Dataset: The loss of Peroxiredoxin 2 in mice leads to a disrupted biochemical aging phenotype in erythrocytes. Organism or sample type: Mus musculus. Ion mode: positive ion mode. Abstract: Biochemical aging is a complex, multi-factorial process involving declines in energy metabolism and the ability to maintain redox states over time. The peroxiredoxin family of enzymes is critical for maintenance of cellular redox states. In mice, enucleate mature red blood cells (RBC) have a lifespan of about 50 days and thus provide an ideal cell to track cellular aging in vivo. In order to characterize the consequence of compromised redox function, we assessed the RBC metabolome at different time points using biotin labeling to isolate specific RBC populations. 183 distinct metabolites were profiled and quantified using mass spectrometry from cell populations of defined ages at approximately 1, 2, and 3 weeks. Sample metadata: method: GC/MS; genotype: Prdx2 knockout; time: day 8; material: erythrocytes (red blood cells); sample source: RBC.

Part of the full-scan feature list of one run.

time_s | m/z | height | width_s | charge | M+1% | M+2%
991 | 176.3 | 6.4e4 | 1 | - | - | -
991 | 315.1 | 7.6e4 | 1 | - | - | -
991 | 204.5 | 7.0e4 | 3 | - | - | -
991 | 400.1 | 6.2e4 | 2 | - | - | -
992 | 189.0 | 8.7e4 | 1 | - | - | -
992 | 145.8 | 5.9e4 | 3 | - | - | -
992 | 354.2 | 8.8e4 | 1 | - | - | -
992 | 279.3 | 7.8e4 | 2 | - | - | -
992 | 429.7 | 7.9e4 | 1 | - | - | -
992 | 71.5 | 7.9e4 | 1 | - | - | -
993 | 195.1 | 9.6e4 | 3 | - | - | -
993 | 163.0 | 9.2e4 | 1 | - | - | -
993 | 103.1 | 7.4e4 | 2 | - | - | -
993 | 398.8 | 6.9e4 | 2 | - | - | -
993 | 264.7 | 1.3e5 | 2 | - | - | -
993 | 119.1 | 1.1e5 | 2 | - | - | -
993 | 222.2 | 1.1e5 | 2 | - | - | -
993 | 117.1 | 9.2e4 | 5 | - | - | -
993 | 416.3 | 7.4e4 | 1 | - | - | -
993 | 97.0 | 7.1e4 | 1 | - | - | -
993 | 211.2 | 6.2e4 | 1 | - | - | -
993 | 357.2 | 6.0e4 | 1 | - | - | -
993 | 204.1 | 9.3e4 | 9 | - | - | -
993 | 196.8 | 6.5e4 | 1 | - | - | -
993 | 178.2 | 6.2e4 | 5 | - | - | -
993 | 105.1 | 7.9e4 | 6 | - | - | -
993 | 428.3 | 7.2e4 | 1 | - | - | -
994 | 429.1 | 2.3e5 | 18 | - | - | -
994 | 146.3 | 1.4e5 | 2 | - | - | -
994 | 266.3 | 1.2e5 | 5 | - | - | -
994 | 253.1 | 1.1e5 | 6 | - | - | -
994 | 310.9 | 7.5e4 | 4 | - | - | -
994 | 145.3 | 6.8e4 | 3 | - | - | -
994 | 188.9 | 6.2e4 | 2 | - | - | -
994 | 176.3 | 6.6e4 | 2 | - | - | -
995 | 72.0 | 1.2e5 | 3 | - | - | -
995 | 248.7 | 7.6e4 | 3 | - | - | -
995 | 131.2 | 6.7e4 | 5 | - | - | -
995 | 205.1 | 1.8e5 | 3 | - | - | -
995 | 264.6 | 1.1e5 | 1 | - | - | -
995 | 239.1 | 7.3e4 | 3 | - | - | -
995 | 189.3 | 6.5e4 | 3 | - | - | -
996 | 135.1 | 1.3e5 | 3 | - | - | -
996 | 95.2 | 7.9e4 | 2 | - | - | -
996 | 279.3 | 1.0e5 | 2 | - | - | -
996 | 475.1 | 7.5e4 | 1 | 1 | 33 | -
996 | 196.6 | 7.3e4 | 2 | - | - | -
996 | 220.3 | 6.2e4 | 2 | - | - | -
996 | 71.2 | 6.1e4 | 2 | - | - | -
997 | 339.5 | 1.1e5 | 1 | - | - | -
997 | 189.1 | 6.2e4 | 5 | - | - | -
997 | 280.3 | 2.0e5 | 3 | - | - | -
997 | 117.0 | 6.5e4 | 2 | - | - | -
997 | 355.8 | 7.4e4 | 2 | - | - | -
998 | 429.4 | 1.5e5 | 2 | - | - | -
998 | 219.2 | 7.5e4 | 1 | - | - | -
998 | 383.2 | 6.0e4 | 1 | - | - | -
999 | 343.1 | 2.1e5 | 13 | - | - | -
999 | 278.8 | 6.3e4 | 3 | - | - | -
999 | 203.1 | 6.3e4 | 4 | - | - | -
999 | 97.0 | 1.2e5 | 2 | - | - | -
999 | 176.2 | 7.8e4 | 2 | - | - | -
999 | 132.3 | 7.7e4 | 2 | - | - | -
999 | 55.1 | 6.4e4 | 3 | - | - | -
999 | 204.6 | 1.8e5 | 1 | - | - | -
999 | 146.3 | 1.6e5 | 4 | - | - | -
999 | 197.2 | 1.2e5 | 2 | - | - | -
999 | 71.5 | 6.2e4 | 2 | - | - | -
999 | 190.3 | 1.1e5 | 4 | - | - | -
999 | 268.7 | 6.2e4 | 1 | - | - | -
1000 | 118.9 | 1.2e5 | 6 | - | - | -
1000 | 251.1 | 1.1e5 | 3 | - | - | -
1000 | 324.3 | 7.9e4 | 2 | - | - | -
1000 | 339.5 | 6.3e4 | 2 | - | - | -
1000 | 249.0 | 1.3e5 | 4 | - | - | -
1000 | 428.6 | 9.2e4 | 2 | - | - | -
1000 | 115.0 | 8.2e4 | 3 | - | - | -
1000 | 194.1 | 8.1e4 | 2 | - | - | -
1000 | 296.2 | 8.4e4 | 1 | - | - | -
1001 | 431.2 | 7.0e4 | 4 | - | - | -
1001 | 339.0 | 6.5e4 | 4 | - | - | -
1001 | 160.8 | 6.4e4 | 1 | - | - | -
1001 | 490.2 | 6.2e4 | 2 | - | - | -
1001 | 279.7 | 9.8e4 | 8 | - | - | -
1001 | 269.1 | 6.9e4 | 2 | - | - | -
1001 | 59.1 | 1.4e5 | 9 | - | - | -
1001 | 96.6 | 1.4e5 | 2 | - | - | -
1001 | 218.7 | 8.0e4 | 1 | - | - | -
1001 | 268.1 | 8.5e4 | 2 | - | - | -
1001 | 134.0 | 7.4e4 | 4 | - | - | -
1002 | 117.1 | 1.0e5 | 2 | - | - | -
1002 | 323.2 | 8.0e4 | 1 | - | - | -
1002 | 250.1 | 7.2e4 | 6 | - | - | -
1002 | 87.1 | 6.2e4 | 1 | - | - | -
1002 | 239.1 | 1.3e5 | 1 | 1 | 12 | -
1002 | 145.3 | 1.1e5 | 3 | - | - | -
1002 | 95.3 | 9.3e4 | 3 | - | - | -
1002 | 219.2 | 8.3e4 | 3 | - | - | -
1002 | 311.0 | 7.3e4 | 3 | - | - | -
1003 | 190.2 | 8.5e4 | 2 | - | - | -
1003 | 416.2 | 6.8e4 | 2 | - | - | -
1003 | 119.2 | 9.0e4 | 3 | - | - | -
1003 | 71.1 | 6.9e4 | 1 | - | - | -
1003 | 252.1 | 6.3e4 | 1 | - | - | -
1004 | 280.3 | 1.5e5 | 2 | - | - | -
1004 | 400.9 | 7.5e4 | 2 | 1 | 38 | -
1004 | 399.1 | 9.7e4 | 1 | - | - | -
1004 | 179.1 | 8.9e4 | 3 | - | - | -
1004 | 89.1 | 6.9e4 | 2 | - | - | -
1004 | 145.9 | 9.2e4 | 3 | - | - | -
1005 | 223.1 | 7.4e4 | 2 | - | - | -
1005 | 161.0 | 6.8e4 | 2 | - | - | -
1005 | 134.3 | 6.7e4 | 2 | - | - | -
1005 | 177.1 | 1.5e5 | 7 | - | - | -
1005 | 415.2 | 1.0e5 | 2 | - | - | -
1006 | 194.1 | 1.1e5 | 7 | - | - | -
1006 | 163.2 | 6.8e4 | 2 | - | - | -
1006 | 190.5 | 1.4e5 | 1 | - | - | -
1006 | 279.3 | 9.9e4 | 11 | - | - | -
1006 | 503.3 | 8.4e4 | 2 | 1 | 32 | -
1006 | 326.9 | 1.9e5 | 3 | - | - | -
1006 | 148.1 | 1.8e5 | 7 | - | - | -
1006 | 91.1 | 6.2e4 | 5 | - | - | -
1007 | 88.8 | 8.7e4 | 2 | - | - | -
1007 | 414.8 | 6.3e4 | 3 | - | - | -
1007 | 165.1 | 6.2e4 | 3 | - | - | -
1007 | 401.1 | 6.2e4 | 2 | - | - | -
1007 | 204.1 | 1.1e5 | 2 | - | - | -
1007 | 205.7 | 1.9e5 | 5 | - | - | -
1008 | 293.1 | 6.3e4 | 2 | - | - | -
1008 | 266.1 | 9.5e4 | 1 | - | - | -
1008 | 339.1 | 9.1e4 | 1 | - | - | -
1008 | 189.1 | 7.1e4 | 1 | - | - | -
1008 | 203.1 | 6.6e4 | 7 | - | - | -
1009 | 204.7 | 8.1e4 | 2 | - | - | -
1009 | 250.1 | 6.7e4 | 2 | - | - | -
1009 | 163.0 | 8.0e4 | 8 | - | - | -
1009 | 250.7 | 8.4e4 | 2 | - | - | -
1009 | 399.1 | 8.3e4 | 4 | - | - | -
1009 | 222.0 | 7.7e4 | 1 | - | - | -
1009 | 131.4 | 7.4e4 | 3 | - | - | -
1009 | 132.3 | 7.0e4 | 1 | - | - | -
1009 | 97.1 | 6.8e4 | 2 | - | - | -
1009 | 344.1 | 6.3e4 | 1 | - | - | -
1009 | 56.1 | 5.9e4 | 2 | - | - | -
1010 | 197.2 | 1.4e5 | 1 | - | - | -
1010 | 328.1 | 9.7e4 | 2 | - | - | -
1010 | 130.9 | 7.3e4 | 4 | - | - | -
1010 | 263.7 | 6.1e4 | 1 | - | - | -
1010 | 428.8 | 1.7e5 | 1 | - | - | -
1010 | 339.6 | 6.5e4 | 2 | - | - | -
1011 | 96.5 | 1.8e5 | 4 | - | - | -
1011 | 77.1 | 7.7e4 | 7 | - | - | -
1011 | 82.1 | 7.0e4 | 3 | - | - | -
1011 | 134.3 | 1.2e5 | 4 | - | - | -
1011 | 203.9 | 7.5e4 | 1 | - | - | -
1011 | 339.0 | 7.2e4 | 2 | - | - | -
1011 | 357.2 | 6.7e4 | 2 | - | - | -
1011 | 356.1 | 9.5e4 | 2 | - | - | -
1011 | 119.2 | 9.4e4 | 4 | - | - | -
1011 | 295.1 | 8.9e4 | 2 | - | - | -
1011 | 87.2 | 6.9e4 | 1 | - | - | -
1011 | 219.1 | 6.9e4 | 3 | - | - | -
1011 | 327.0 | 2.4e5 | 16 | - | - | -
1011 | 220.4 | 7.6e4 | 5 | - | - | -
1011 | 255.2 | 5.9e4 | 2 | - | - | -
1012 | 97.0 | 6.9e4 | 4 | - | - | -
1012 | 278.9 | 6.3e4 | 4 | - | - | -
1012 | 222.1 | 9.2e4 | 2 | - | - | -
1012 | 269.1 | 6.7e4 | 1 | - | - | -
1012 | 119.0 | 1.3e5 | 2 | - | - | -
1012 | 176.2 | 6.2e4 | 1 | - | - | -
1013 | 415.1 | 1.4e5 | 6 | - | - | -
1013 | 430.2 | 1.1e5 | 3 | - | - | -
1013 | 190.2 | 9.0e4 | 2 | - | - | -
1013 | 121.1 | 7.1e4 | 2 | - | - | -
1013 | 250.1 | 8.2e4 | 2 | - | - | -
1013 | 91.1 | 6.3e4 | 1 | - | - | -
1013 | 343.8 | 8.1e4 | 2 | - | - | -
1013 | 489.2 | 7.6e4 | 3 | - | - | -
1013 | 179.8 | 6.6e4 | 2 | - | - | -
1013 | 117.2 | 7.0e4 | 2 | - | - | -
1014 | 326.0 | 1.2e5 | 4 | - | - | -
1014 | 103.0 | 7.7e4 | 1 | - | - | -
1014 | 251.1 | 7.5e4 | 1 | - | - | -
1014 | 222.2 | 6.7e4 | 1 | - | - | -
1014 | 344.2 | 6.6e4 | 4 | - | - | -
1014 | 95.7 | 1.5e5 | 3 | - | - | -
1014 | 96.6 | 1.5e5 | 1 | - | - | -
1014 | 324.3 | 9.2e4 | 3 | - | - | -
1014 | 85.0 | 6.6e4 | 3 | - | - | -
1015 | 71.1 | 7.3e4 | 6 | - | - | -
1015 | 356.4 | 7.2e4 | 1 | - | - | -
1015 | 165.0 | 7.3e4 | 3 | - | - | -
1015 | 266.1 | 9.5e4 | 6 | - | - | -
1015 | 131.1 | 9.4e4 | 1 | - | - | -
1015 | 219.1 | 6.7e4 | 3 | - | - | -
1015 | 162.8 | 6.1e4 | 2 | - | - | -
1016 | 148.2 | 1.6e5 | 10 | - | - | -
1016 | 265.5 | 1.1e5 | 2 | - | - | -
